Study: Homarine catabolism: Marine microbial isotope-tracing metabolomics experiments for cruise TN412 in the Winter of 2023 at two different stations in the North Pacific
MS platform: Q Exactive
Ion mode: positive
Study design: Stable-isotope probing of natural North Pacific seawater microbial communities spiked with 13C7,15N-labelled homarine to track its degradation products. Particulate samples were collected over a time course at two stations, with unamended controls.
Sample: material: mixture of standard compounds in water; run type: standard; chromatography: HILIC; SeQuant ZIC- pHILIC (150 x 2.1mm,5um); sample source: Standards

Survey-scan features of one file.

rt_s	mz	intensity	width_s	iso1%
4	123.988	3.1e4	6	-
6	68.050	2.5e5	3	-
6	72.045	2.4e5	4	-
6	76.040	1.8e5	3	-
6	81.045	1.6e5	4	-
6	140.082	1.5e5	3	-
6	95.019	1.5e5	10	-
6	80.050	9.6e4	99	-
6	69.045	8.6e4	3	-
6	138.969	8.3e4	4	-
6	73.040	8.3e4	5	-
7	97.077	2.4e5	5	-
7	130.086	2.3e5	5	-
7	136.062	2.2e5	4	-
7	167.093	2.1e5	4	-
7	117.102	1.4e5	4	-
7	75.056	1.2e5	99	-
7	103.087	1.2e5	3	-
7	117.066	1.0e5	4	-
7	87.056	9.9e4	15	-
7	127.087	9.2e4	5	-
7	89.035	8.5e4	5	-
7	60.082	7.6e4	19	-
7	182.166	7.1e4	9	-
7	136.971	6.0e4	5	-
7	110.060	5.9e4	6	-
7	76.076	4.5e4	7	-
7	152.082	4.4e4	9	-
7	144.138	3.9e4	5	-
8	423.157	1.9e5	4	-
8	184.889	1.5e5	5	-
8	236.073	1.1e5	12	-
8	224.882	1.0e5	5	-
8	67.042	9.0e4	20	-
8	397.166	8.7e4	11	-
8	256.264	7.6e4	10	-
8	185.165	7.5e4	5	-
8	204.913	6.8e4	6	-
8	186.944	6.4e4	14	-
8	290.853	5.9e4	8	-
8	284.295	3.8e4	4	-
8	122.007	3.7e4	6	-
8	104.107	3.1e4	6	-
8	185.184	2.6e4	7	-
9	369.135	1.9e5	14	-
9	520.356	1.1e5	51	-
9	66.035	4.6e4	11	-
9	226.905	4.2e4	20	-
10	408.146	6.4e4	19	-
10	226.937	3.4e4	24	-
10	186.912	2.6e4	11	-
11	94.066	1.8e5	30	-
11	108.081	1.1e5	25	-
11	82.066	5.7e4	19	-
11	80.948	5.1e4	26	-
11	636.793	4.5e4	22	-
11	135.102	3.1e4	6	-
11	71.069	2.8e4	9	-
11	136.076	2.6e4	9	-
11	292.908	2.6e4	6	-
12	424.865	2.3e5	25	-
12	292.876	6.7e4	26	-
12	778.830	5.3e4	23	-
12	592.804	4.4e4	15	-
12	601.847	4.1e4	8	-
12	174.113	3.9e4	11	-
12	590.858	3.3e4	6	-
12	127.075	2.9e4	6	-
13	486.865	2.3e5	23	-
13	428.276	1.7e5	130	-
13	358.919	1.4e5	24	-
13	363.088	9.7e4	21	-
13	144.927	9.1e4	31	-
13	166.975	7.8e4	44	-
13	358.893	7.7e4	25	-
13	400.916	5.5e4	40	-
13	435.182	5.5e4	33	-
13	521.359	5.0e4	30	-
13	297.913	4.2e4	10	-
13	484.899	3.8e4	34	-
13	114.105	3.6e4	17	-
13	359.888	3.4e4	17	-
14	486.840	1.6e5	18	-
14	570.848	1.5e5	25	-
14	334.944	1.1e5	50	-
14	73.085	1.0e5	16	-
14	530.829	7.6e4	18	-
14	362.023	7.3e4	18	-
15	294.952	1.9e5	92	-
15	354.099	1.5e5	60	-
15	212.033	1.4e5	81	-
15	800.812	9.4e4	17	-
15	592.829	8.8e4	15	-
15	694.848	8.5e4	21	-
15	253.924	7.7e4	32	-
15	614.811	6.5e4	16	-
15	738.812	6.0e4	28	-
15	382.130	5.1e4	31	-
15	213.931	4.7e4	14	-
15	425.859	3.4e4	15	-
